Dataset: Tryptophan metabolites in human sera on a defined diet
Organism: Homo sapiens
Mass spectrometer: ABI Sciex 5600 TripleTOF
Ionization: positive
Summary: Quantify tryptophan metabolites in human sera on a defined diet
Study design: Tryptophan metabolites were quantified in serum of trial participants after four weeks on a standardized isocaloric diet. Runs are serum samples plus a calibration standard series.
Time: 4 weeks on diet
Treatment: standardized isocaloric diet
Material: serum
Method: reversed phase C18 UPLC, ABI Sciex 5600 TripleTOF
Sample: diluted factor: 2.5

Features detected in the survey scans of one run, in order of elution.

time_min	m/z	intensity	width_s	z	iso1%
13.53	271.236	2.8e3	7	1	31
13.53	452.331	2.7e3	14	-	-
13.53	351.204	1.9e3	7	-	-
13.53	373.319	1.6e3	11	-	-
13.53	339.307	1.6e3	14	-	-
13.53	388.291	1.4e3	11	2	52
13.53	415.331	1.0e3	32	-	-
13.53	387.317	9.2e2	14	-	-
13.57	494.384	3.9e4	9	1	23
13.57	437.267	4.0e3	12	-	-
13.57	315.253	2.9e3	14	-	-
13.57	415.282	2.4e3	12	1	30
13.57	307.299	1.6e3	14	1	24
13.57	229.168	1.6e3	14	-	-
13.61	412.324	3.1e3	9	-	-
13.61	429.425	9.7e2	39	1	34
13.61	441.345	8.0e2	30	-	-
13.61	455.429	7.9e2	21	-	-
13.65	483.366	4.3e3	16	2	42
13.65	472.373	1.6e3	14	1	24
13.65	339.254	1.6e3	9	-	-
13.65	461.379	9.3e2	16	-	-
13.65	281.279	7.4e2	34	1	27
13.69	453.337	2.6e3	11	-	-
13.69	451.322	1.1e3	11	-	-
13.72	482.383	2.5e4	9	-	-
13.72	461.349	4.8e3	9	2	48
13.72	439.333	4.0e3	9	2	47
13.72	458.870	2.2e3	9	2	52
13.72	450.354	1.9e3	9	2	44
13.72	481.388	1.4e3	9	-	-
13.72	228.220	9.0e2	14	1	19
13.72	295.296	8.9e2	23	-	-
13.76	280.296	3.3e3	9	-	-
13.76	320.293	2.3e3	11	-	-
13.76	417.317	2.3e3	14	-	-
13.76	257.255	1.6e3	9	-	-
13.76	436.854	1.4e3	9	1	17
13.76	263.266	1.3e3	11	1	18
13.76	428.339	1.2e3	11	2	49
13.76	429.339	1.0e3	11	-	-
13.76	257.204	8.2e2	9	-	-
13.80	478.352	2.4e4	11	1	19
13.80	406.323	7.9e2	14	2	37
13.84	415.370	1.4e3	7	1	32
13.84	279.679	1.2e3	11	-	-
13.84	397.359	1.1e3	11	1	29
13.88	395.300	1.8e3	12	2	51
13.88	495.355	1.1e3	14	-	-
13.88	417.818	9.4e2	14	-	-
13.88	324.253	8.2e2	11	-	-
13.92	373.283	9.2e2	12	1	22
13.95	496.400	6.2e4	7	1	47
13.95	369.396	3.6e4	85	1	32
13.95	277.246	1.0e3	9	-	-
13.95	379.255	9.8e2	12	-	-
13.95	295.260	9.4e2	9	-	-
13.99	490.374	4.2e3	11	2	50
13.99	487.894	1.8e3	14	2	57
13.99	479.381	1.8e3	16	2	48
13.99	296.294	1.1e3	25	-	-
13.99	318.278	7.6e2	14	-	-
14.03	468.358	5.1e3	11	2	44
14.03	457.365	1.7e3	11	2	45
14.03	279.263	1.3e3	9	1	19
14.07	451.285	1.3e4	7	-	-
14.07	429.301	9.9e3	7	-	-
14.07	446.338	4.0e3	7	2	48
14.07	465.880	1.8e3	11	2	57
14.07	343.288	1.1e3	14	-	-
14.11	443.863	1.4e3	14	2	64
14.11	435.349	1.3e3	14	2	49
14.15	496.399	1.9e5	9	-	-
14.15	497.402	1.4e5	7	1	39
14.15	454.350	4.3e3	7	-	-
14.15	478.388	2.9e3	11	-	-
14.18	267.678	2.6e3	7	-	-
14.22	298.308	3.0e3	16	1	26
14.22	424.325	2.9e3	9	2	47
14.22	365.179	2.6e3	9	1	29
14.22	280.295	1.8e3	11	-	-
14.22	476.355	1.4e3	12	-	-
14.22	269.240	1.1e3	16	-	-
14.22	313.272	1.1e3	12	-	-
14.22	421.846	9.4e2	9	2	48
14.22	411.820	9.3e2	16	-	-
14.22	432.322	7.9e2	11	-	-
14.26	320.293	2.9e3	11	-	-
14.26	56.053	1.7e3	62	-	-
14.26	402.309	1.6e3	11	2	45
14.26	401.337	1.1e3	9	1	29
14.26	281.280	9.7e2	9	1	20
14.26	67.033	7.9e2	64	-	-
14.30	465.303	1.7e4	7	-	-
14.30	443.318	7.8e3	7	-	-
14.30	391.404	1.3e3	11	1	33
14.34	335.165	1.6e4	9	1	23
14.34	313.180	3.3e3	12	-	-
14.34	205.108	2.9e3	12	-	-
14.34	303.267	2.3e3	9	-	-
14.34	149.037	1.9e3	9	-	-
14.34	393.272	1.2e3	18	-	-
14.34	91.061	1.1e3	9	-	-
14.34	343.264	1.1e3	11	-	-
14.38	480.368	3.7e3	14	-	-
14.38	497.885	2.3e3	9	1	7
14.38	486.389	1.4e3	14	2	49
14.38	219.198	1.3e3	9	1	18
14.38	475.395	8.6e2	9	2	49
14.38	487.398	7.5e2	16	-	-
14.41	494.904	1.4e3	18	2	74
14.45	284.327	2.9e4	14	1	23
14.45	482.419	1.2e4	7	-	-
14.45	481.407	4.7e3	11	-	-
14.45	320.293	3.7e3	14	-	-
14.45	298.309	3.0e3	11	1	26
14.45	438.352	1.8e3	7	-	-
14.45	447.401	1.1e3	23	-	-
14.49	475.366	2.9e3	16	2	50
14.49	472.888	1.2e3	14	2	76
14.49	464.371	1.1e3	25	2	44
14.49	223.193	8.9e2	14	1	16
14.53	463.290	6.5e3	9	-	-
14.53	446.353	4.6e3	7	-	-
14.53	301.177	4.2e3	9	1	19
14.53	280.296	1.9e3	18	-	-
14.53	453.350	1.8e3	21	1	19
14.53	287.233	1.6e3	7	-	-
14.53	279.190	8.5e2	14	-	-
14.53	495.370	8.1e2	14	3	61
14.53	442.357	7.7e2	16	2	40
14.57	449.344	1.2e3	18	1	22
14.57	489.340	9.6e2	16	1	26
14.57	283.275	8.3e2	9	-	-
14.64	431.334	1.3e3	18	2	49
14.64	257.276	1.0e3	14	-	-
14.68	425.341	1.0e3	21	1	23
14.68	228.221	7.8e2	9	-	-
14.72	214.203	1.0e4	7	-	-
14.72	212.187	6.3e3	14	-	-
14.72	197.174	2.6e3	9	-	-
14.72	195.159	2.6e3	11	-	-
14.72	194.173	1.3e3	9	-	-
14.72	350.272	1.3e3	9	-	-
14.72	161.148	8.1e2	9	-	-
14.76	256.256	1.1e3	7	-	-
14.80	474.364	1.7e3	16	-	-
14.84	479.320	1.2e4	7	-	-
14.84	458.339	1.6e3	16	-	-
14.87	228.257	3.5e3	7	-	-
14.87	186.168	1.3e3	14	-	-
14.87	493.397	8.1e2	21	2	38
14.91	214.203	8.4e3	9	-	-
14.91	207.181	5.0e3	12	-	-
14.91	236.188	4.7e3	7	-	-
14.91	179.161	2.3e3	16	-	-
14.91	215.206	2.2e3	14	-	-
14.91	161.148	1.5e3	11	-	-
14.91	194.174	1.2e3	9	-	-
14.91	149.147	1.1e3	21	-	-
14.91	235.180	1.1e3	12	-	-
14.95	451.219	5.5e3	9	1	21
14.95	473.205	1.7e3	9	-	-
14.95	485.368	7.5e2	18	3	52
14.99	352.287	3.2e4	9	1	26
14.99	194.136	5.2e3	7	-	-
14.99	306.276	4.7e3	12	-	-
14.99	172.150	4.1e3	9	-	-
14.99	170.135	3.3e3	7	-	-
14.99	312.289	3.0e3	11	1	21
14.99	200.186	2.4e3	9	1	18
14.99	375.366	2.2e3	9	1	23
14.99	222.171	1.1e3	7	-	-
14.99	183.156	1.1e3	9	-	-
14.99	368.263	9.5e2	11	-	-
15.03	135.093	1.8e3	9	-	-
15.07	482.376	1.6e3	16	2	47
15.07	401.338	1.0e3	34	1	37
15.14	410.813	1.3e3	74	-	-
15.14	460.360	9.3e2	11	2	38
15.18	493.338	9.0e3	9	1	24
15.18	471.354	4.5e3	9	1	24
15.18	488.383	1.2e3	9	-	-
15.22	441.341	8.3e2	21	-	-
15.26	352.287	1.8e4	7	1	19
15.26	172.150	1.7e4	7	-	-
15.26	155.121	1.3e4	7	-	-
15.26	194.135	7.8e3	7	1	11
15.26	109.110	7.2e3	7	-	-
15.26	306.276	4.5e3	7	-	-
15.26	170.134	4.0e3	7	-	-
15.26	171.119	3.6e3	7	-	-
15.26	153.106	2.7e3	7	-	-
15.26	125.107	2.5e3	7	-	-
15.26	135.093	1.8e3	7	-	-
15.26	375.366	9.3e2	9	-	-
15.33	310.346	7.0e4	14	1	27
15.33	293.317	1.3e3	14	1	24
15.33	409.305	1.2e3	11	-	-
15.33	333.319	8.7e2	11	1	23
